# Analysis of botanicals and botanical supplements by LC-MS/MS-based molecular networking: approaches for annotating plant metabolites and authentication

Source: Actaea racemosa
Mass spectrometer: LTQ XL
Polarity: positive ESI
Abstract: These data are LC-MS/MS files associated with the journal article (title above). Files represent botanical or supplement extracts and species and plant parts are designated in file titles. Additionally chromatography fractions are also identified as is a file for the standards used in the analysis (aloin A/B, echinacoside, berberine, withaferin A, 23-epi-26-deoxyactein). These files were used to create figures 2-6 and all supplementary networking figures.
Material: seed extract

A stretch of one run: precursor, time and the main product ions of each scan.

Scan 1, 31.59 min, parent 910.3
626.8 : 100%
768.0 : 66%
627.8 : 14%
768.9 : 13%
836.5 : 3%

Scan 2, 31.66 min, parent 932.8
649.0 : 100%
790.2 : 65%
649.8 : 28%
791.1 : 26%
908.9 : 4%
918.0 : 4%
796.5 : 3%
838.1 : 3%
834.6 : 3%
855.7 : 3%

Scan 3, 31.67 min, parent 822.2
679.7 : 100%
538.6 : 96%
539.3 : 58%
680.5 : 53%
802.5 : 50%
822.0 : 26%
803.2 : 12%
804.9 : 5%
716.3 : 4%
754.7 : 4%
706.6 : 4%
779.3 : 4%
767.5 : 3%
603.4 : 3%

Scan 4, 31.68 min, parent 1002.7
627.1 : 100%
627.7 : 92%
983.3 : 55%
944.4 : 51%
930.2 : 49%
768.9 : 48%
903.3 : 43%
794.1 : 39%
768.3 : 39%
847.3 : 33%
967.3 : 26%
860.4 : 25%
948.2 : 25%
929.0 : 23%

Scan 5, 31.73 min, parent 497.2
429.2 : 100%
371.3 : 27%
439.2 : 25%
380.9 : 7%

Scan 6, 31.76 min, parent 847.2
778.8 : 100%
720.9 : 69%
731.2 : 66%
663.1 : 33%
729.0 : 25%
721.6 : 23%
746.7 : 22%
711.1 : 17%
730.5 : 16%
673.2 : 16%
775.6 : 14%
827.6 : 12%
789.3 : 12%
807.7 : 11%

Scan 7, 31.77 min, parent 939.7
910.5 : 100%
919.9 : 20%
865.9 : 16%
823.5 : 13%
866.8 : 12%
846.7 : 8%
900.0 : 7%
922.2 : 6%
705.6 : 6%
821.6 : 5%
859.8 : 5%
856.0 : 4%
923.8 : 4%
561.0 : 4%

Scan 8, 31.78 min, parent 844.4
560.8 : 100%
702.0 : 97%
702.9 : 15%
824.9 : 7%
561.6 : 5%
824.1 : 3%
728.1 : 3%
776.0 : 3%
814.8 : 3%
797.7 : 2%

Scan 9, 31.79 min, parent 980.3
746.0 : 100%
604.9 : 60%
941.0 : 50%
880.1 : 49%
838.3 : 48%
937.2 : 43%
832.0 : 36%
790.0 : 35%
963.2 : 33%
957.2 : 31%
786.7 : 28%
777.2 : 26%
906.9 : 25%
625.6 : 22%

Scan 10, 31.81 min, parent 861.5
841.3 : 100%
793.1 : 100%
861.9 : 60%
761.0 : 59%
842.3 : 44%
666.5 : 44%
667.2 : 34%
629.7 : 34%
762.0 : 30%
735.0 : 26%
758.0 : 24%
747.6 : 22%
667.8 : 22%
849.7 : 21%

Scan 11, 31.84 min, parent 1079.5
1010.9 : 100%
953.2 : 46%
951.2 : 37%
963.6 : 32%
952.6 : 32%
961.0 : 31%
1062.3 : 24%
962.9 : 23%
1050.0 : 20%
1060.4 : 19%
1033.4 : 19%
834.9 : 19%
1017.9 : 18%
837.0 : 18%

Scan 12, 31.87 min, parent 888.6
604.8 : 100%
746.0 : 60%
605.8 : 24%
746.8 : 23%
869.0 : 6%
865.8 : 3%

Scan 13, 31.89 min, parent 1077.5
951.0 : 100%
1008.8 : 83%
1047.2 : 41%
1037.6 : 38%
1048.5 : 34%
980.6 : 33%
1001.8 : 27%
718.9 : 26%
954.0 : 26%
893.1 : 25%
1018.8 : 25%
958.7 : 18%
842.9 : 18%
1042.9 : 18%

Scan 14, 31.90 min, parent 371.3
254.9 : 100%
355.0 : 32%
303.0 : 21%
208.9 : 13%
335.4 : 11%
259.1 : 9%
252.8 : 7%
207.0 : 7%
255.9 : 6%
329.5 : 5%
371.2 : 4%
284.0 : 4%
311.2 : 4%
243.1 : 3%

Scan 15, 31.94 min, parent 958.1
764.5 : 100%
582.7 : 91%
857.9 : 68%
846.5 : 63%
914.1 : 60%
938.0 : 60%
816.3 : 59%
724.1 : 58%
884.8 : 56%
938.8 : 55%
724.9 : 53%
839.5 : 48%
940.2 : 48%
847.2 : 47%

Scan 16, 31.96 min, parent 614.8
488.9 : 100%
546.5 : 92%
499.1 : 89%
497.0 : 85%
547.1 : 56%
487.0 : 40%
498.3 : 34%
556.9 : 24%
383.1 : 19%
488.2 : 18%
380.8 : 11%
429.4 : 9%
372.8 : 9%
428.8 : 7%

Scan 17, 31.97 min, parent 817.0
748.7 : 100%
816.7 : 57%
499.5 : 42%
772.9 : 33%
716.8 : 31%
700.8 : 30%
455.4 : 25%
690.9 : 24%
779.9 : 24%
551.7 : 24%
794.0 : 23%
732.5 : 23%
613.2 : 22%
812.2 : 21%

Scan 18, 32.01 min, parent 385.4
258.8 : 100%
256.8 : 84%
267.0 : 45%
268.9 : 27%
316.8 : 23%
385.7 : 9%
215.2 : 7%
264.8 : 7%
198.9 : 7%
325.4 : 5%
225.2 : 4%
208.8 : 4%
347.4 : 4%
341.4 : 2%

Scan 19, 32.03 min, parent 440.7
372.3 : 100%
373.1 : 56%
206.9 : 24%
382.9 : 12%
325.0 : 11%
208.9 : 9%
371.4 : 8%
323.0 : 8%
314.9 : 7%
380.9 : 3%
257.0 : 2%

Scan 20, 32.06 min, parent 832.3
706.3 : 100%
774.0 : 79%
737.4 : 75%
818.3 : 70%
787.8 : 65%
665.8 : 60%
812.9 : 52%
802.6 : 50%
808.1 : 48%
746.8 : 43%
716.3 : 42%
732.8 : 37%
764.6 : 37%
773.1 : 37%

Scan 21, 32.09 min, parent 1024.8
956.5 : 100%
782.7 : 36%
790.7 : 28%
896.6 : 14%
980.2 : 13%
789.8 : 13%
778.6 : 11%
996.0 : 10%
1006.5 : 10%
1001.7 : 9%
899.0 : 8%
493.7 : 8%
941.7 : 8%
648.9 : 8%

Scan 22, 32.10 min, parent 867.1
724.5 : 100%
847.0 : 91%
847.8 : 81%
582.8 : 55%
583.8 : 53%
798.8 : 20%
725.4 : 16%
849.7 : 8%
738.9 : 6%
825.9 : 4%
778.7 : 3%
740.7 : 3%
748.9 : 3%
555.6 : 3%

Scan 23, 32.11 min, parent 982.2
924.1 : 100%
953.0 : 75%
938.2 : 73%
861.6 : 68%
919.7 : 63%
798.5 : 60%
913.1 : 52%
544.3 : 50%
865.8 : 47%
840.4 : 46%
888.7 : 46%
661.6 : 45%
959.1 : 38%
948.1 : 36%

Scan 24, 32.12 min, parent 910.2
626.9 : 100%
767.8 : 43%
768.5 : 43%
627.8 : 6%
890.0 : 5%
832.5 : 4%
836.8 : 3%
766.9 : 3%

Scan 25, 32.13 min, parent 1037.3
887.7 : 100%
886.9 : 86%
968.8 : 50%
1003.1 : 36%
737.2 : 34%
1017.7 : 33%
910.8 : 25%
921.0 : 16%
925.6 : 15%
794.6 : 12%
883.1 : 12%
795.3 : 12%
862.2 : 12%
937.1 : 12%

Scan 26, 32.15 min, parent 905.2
832.2 : 100%
778.8 : 18%
836.9 : 12%
885.9 : 9%
866.1 : 8%
663.1 : 5%
875.8 : 5%
788.9 : 5%
861.6 : 4%
846.8 : 4%
671.2 : 4%
767.3 : 3%
851.6 : 3%
833.8 : 3%

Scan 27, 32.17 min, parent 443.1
385.3 : 100%
374.8 : 33%
208.8 : 12%
207.0 : 8%
324.9 : 6%
382.9 : 6%
327.0 : 5%
314.9 : 3%
316.8 : 3%

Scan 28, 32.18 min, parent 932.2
648.9 : 100%
790.5 : 39%
789.8 : 36%

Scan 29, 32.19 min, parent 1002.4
626.6 : 100%
768.3 : 84%
902.4 : 77%
903.1 : 64%
888.1 : 61%
808.8 : 37%
929.1 : 33%
831.8 : 29%
627.5 : 29%
873.9 : 27%
769.2 : 27%
860.1 : 24%
802.1 : 20%
958.3 : 19%

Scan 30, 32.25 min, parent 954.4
671.4 : 100%
670.6 : 100%
812.5 : 87%
811.8 : 64%
880.7 : 7%
935.0 : 7%
780.6 : 6%
861.4 : 6%
908.5 : 5%
910.5 : 5%
778.7 : 4%
896.0 : 3%
828.8 : 3%
841.0 : 2%

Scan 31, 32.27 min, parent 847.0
746.6 : 100%
778.8 : 96%
730.7 : 85%
720.9 : 76%
827.2 : 63%
663.0 : 45%
729.0 : 38%
718.9 : 33%
685.0 : 32%
817.3 : 27%
652.6 : 26%
770.4 : 22%
829.6 : 21%
810.4 : 18%

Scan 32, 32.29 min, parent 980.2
905.6 : 100%
832.6 : 74%
786.7 : 71%
906.5 : 70%
852.7 : 65%
853.9 : 61%
912.0 : 54%
796.6 : 53%
784.8 : 52%
864.1 : 50%
919.8 : 50%
962.7 : 49%
702.7 : 47%
877.9 : 39%

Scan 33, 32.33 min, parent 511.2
443.2 : 100%
385.3 : 33%
453.2 : 20%
392.9 : 6%
394.9 : 4%

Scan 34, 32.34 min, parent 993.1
843.3 : 100%
972.6 : 64%
701.6 : 57%
919.3 : 52%
924.8 : 31%
880.4 : 28%
799.0 : 28%
974.2 : 24%
934.7 : 23%
973.5 : 23%
847.7 : 22%
879.6 : 21%
867.1 : 21%
843.9 : 21%

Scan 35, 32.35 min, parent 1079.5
952.8 : 100%
1021.0 : 86%
963.0 : 60%
1050.3 : 53%
1018.3 : 53%
1060.4 : 53%
960.7 : 49%
1021.9 : 45%
1045.0 : 43%
1010.6 : 39%
1040.9 : 36%
844.8 : 28%
1011.2 : 28%
971.7 : 28%

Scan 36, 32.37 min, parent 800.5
657.9 : 100%
516.8 : 85%
732.6 : 56%
658.9 : 23%
684.7 : 22%
742.8 : 16%
674.8 : 15%
785.7 : 11%
688.8 : 8%
672.4 : 8%
674.1 : 7%
517.6 : 6%
781.3 : 5%
616.7 : 5%

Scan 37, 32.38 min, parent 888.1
604.8 : 100%
745.9 : 68%
605.8 : 18%
746.9 : 11%
829.7 : 3%
858.9 : 3%
628.9 : 2%

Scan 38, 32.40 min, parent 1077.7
1054.9 : 100%
964.4 : 74%
1059.1 : 68%
1048.9 : 66%
961.9 : 65%
822.1 : 64%
989.5 : 60%
1047.4 : 58%
827.9 : 49%
1003.3 : 48%
807.9 : 46%
925.2 : 45%
855.3 : 41%
965.8 : 39%

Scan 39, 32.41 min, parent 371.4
255.0 : 100%
208.9 : 22%
335.2 : 19%
354.9 : 18%
259.2 : 16%
371.3 : 8%
207.1 : 8%
132.6 : 5%
282.9 : 5%
302.9 : 5%
231.2 : 4%
252.9 : 4%
256.2 : 3%
114.2 : 3%

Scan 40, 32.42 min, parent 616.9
548.9 : 100%
500.9 : 100%
490.8 : 86%
499.0 : 55%
488.8 : 34%
382.9 : 14%
498.4 : 13%
558.9 : 13%
430.9 : 10%
548.3 : 8%
497.1 : 8%
616.5 : 8%
385.1 : 7%
556.6 : 5%

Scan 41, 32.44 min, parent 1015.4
865.0 : 100%
714.9 : 21%
866.1 : 18%
981.1 : 9%
896.7 : 5%
723.4 : 5%
929.0 : 4%
715.7 : 3%
949.8 : 3%
665.1 : 3%
995.5 : 3%
986.1 : 2%
894.9 : 2%
781.2 : 2%

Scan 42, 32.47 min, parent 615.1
547.0 : 100%
499.0 : 80%
489.0 : 70%
497.1 : 46%
487.0 : 18%
556.7 : 15%
381.0 : 9%
382.9 : 6%
555.1 : 3%
498.3 : 3%
569.7 : 2%
371.0 : 2%

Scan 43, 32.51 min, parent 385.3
258.9 : 100%
256.9 : 67%
266.9 : 34%
316.9 : 12%
268.9 : 10%
327.2 : 8%
264.8 : 8%
343.5 : 4%
198.7 : 4%
253.3 : 3%
385.6 : 2%
209.0 : 2%

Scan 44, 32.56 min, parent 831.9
637.8 : 100%
731.4 : 78%
792.5 : 72%
787.9 : 65%
812.3 : 60%
743.8 : 42%
546.9 : 42%
436.5 : 39%
604.8 : 35%
819.5 : 32%
763.4 : 27%
779.8 : 27%
597.2 : 26%
771.8 : 26%

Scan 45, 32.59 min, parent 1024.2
790.1 : 100%
956.5 : 98%
908.1 : 76%
955.9 : 71%
995.0 : 51%
791.0 : 49%
994.0 : 41%
779.0 : 41%
648.9 : 35%
788.7 : 33%
1009.1 : 32%
792.4 : 32%
782.6 : 32%
882.4 : 32%

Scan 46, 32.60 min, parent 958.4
859.0 : 100%
784.6 : 75%
847.0 : 66%
724.1 : 63%
782.8 : 62%
582.8 : 57%
884.9 : 48%
958.3 : 47%
750.3 : 46%
939.5 : 45%
866.0 : 38%
894.9 : 37%
914.8 : 35%
903.6 : 33%

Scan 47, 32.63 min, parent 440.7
373.0 : 100%
372.4 : 57%
206.9 : 41%
324.8 : 35%
382.8 : 30%
208.8 : 24%
322.8 : 18%
314.9 : 14%
380.9 : 4%
312.9 : 4%
256.9 : 2%

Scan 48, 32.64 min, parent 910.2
768.0 : 100%
626.6 : 78%
627.4 : 60%
768.9 : 19%
836.7 : 6%
890.7 : 5%
852.1 : 4%
895.6 : 3%
910.1 : 2%
817.9 : 2%

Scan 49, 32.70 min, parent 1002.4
627.0 : 100%
888.2 : 63%
903.1 : 39%
929.3 : 33%
939.3 : 32%
874.1 : 31%
972.4 : 30%
902.3 : 29%
808.9 : 26%
958.5 : 23%
860.8 : 23%
767.7 : 18%
1002.4 : 16%
719.4 : 16%

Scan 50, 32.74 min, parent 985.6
954.9 : 100%
916.7 : 81%
956.8 : 50%
429.4 : 46%
784.7 : 42%
966.3 : 38%
880.0 : 37%
927.1 : 35%
913.2 : 32%
985.6 : 31%
922.1 : 30%
946.5 : 30%
857.0 : 29%
753.4 : 28%

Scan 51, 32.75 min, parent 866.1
583.3 : 100%
582.6 : 98%
723.7 : 94%
846.8 : 80%
724.4 : 72%
846.2 : 21%
865.8 : 12%
805.7 : 5%
830.0 : 3%
808.7 : 3%
853.7 : 3%
843.6 : 3%
679.9 : 3%
807.7 : 3%

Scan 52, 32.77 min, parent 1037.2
887.6 : 100%
968.7 : 94%
887.0 : 64%
920.9 : 49%
911.0 : 46%
794.9 : 44%
736.8 : 32%
792.7 : 29%
782.8 : 21%
963.0 : 19%
944.6 : 18%
1017.4 : 18%
1014.2 : 18%
979.1 : 16%

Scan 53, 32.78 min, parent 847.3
779.0 : 100%
731.0 : 66%
803.9 : 42%
746.3 : 33%
721.1 : 29%
827.7 : 28%
662.9 : 26%
464.4 : 24%
826.9 : 21%
752.8 : 21%
801.6 : 20%
614.8 : 20%
605.2 : 19%
831.5 : 19%

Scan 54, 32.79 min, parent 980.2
832.0 : 100%
854.9 : 90%
796.6 : 86%
905.4 : 85%
605.3 : 83%
604.6 : 72%
746.3 : 71%
940.1 : 60%
837.9 : 59%
915.1 : 53%
786.5 : 51%
865.7 : 51%
784.6 : 47%
959.7 : 45%

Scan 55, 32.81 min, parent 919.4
846.6 : 100%
850.8 : 47%
888.9 : 37%
803.0 : 32%
900.1 : 25%
861.2 : 21%
880.7 : 17%
675.2 : 14%
901.3 : 12%
687.3 : 11%
791.3 : 11%
671.8 : 10%
873.9 : 10%
681.7 : 9%

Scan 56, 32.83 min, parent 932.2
648.8 : 100%
789.8 : 47%
790.5 : 46%
649.8 : 19%
889.7 : 4%
874.3 : 2%

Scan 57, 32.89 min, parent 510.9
443.2 : 100%
385.4 : 27%
384.8 : 21%
392.9 : 20%
394.9 : 16%
453.2 : 15%
382.9 : 12%
391.1 : 5%
248.3 : 3%
324.8 : 2%
440.5 : 2%

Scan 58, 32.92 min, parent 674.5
606.8 : 100%
558.8 : 80%
548.7 : 52%
556.8 : 39%
546.8 : 21%
616.8 : 14%
490.8 : 8%
488.8 : 7%
430.8 : 6%
440.9 : 5%
554.8 : 3%
443.0 : 3%
438.9 : 2%
466.7 : 2%

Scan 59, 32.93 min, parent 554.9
487.0 : 100%
439.0 : 63%
429.0 : 39%
494.5 : 39%
496.9 : 16%
513.6 : 13%
314.2 : 13%
508.6 : 7%
313.3 : 7%
525.7 : 7%
341.4 : 6%
518.6 : 6%
536.6 : 6%
398.2 : 4%

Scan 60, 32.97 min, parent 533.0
416.9 : 100%
515.5 : 70%
472.6 : 37%
514.8 : 36%
415.3 : 33%
489.7 : 31%
474.5 : 30%
488.7 : 29%
473.4 : 26%
465.0 : 26%
445.5 : 21%
294.3 : 21%
395.4 : 20%
375.4 : 20%
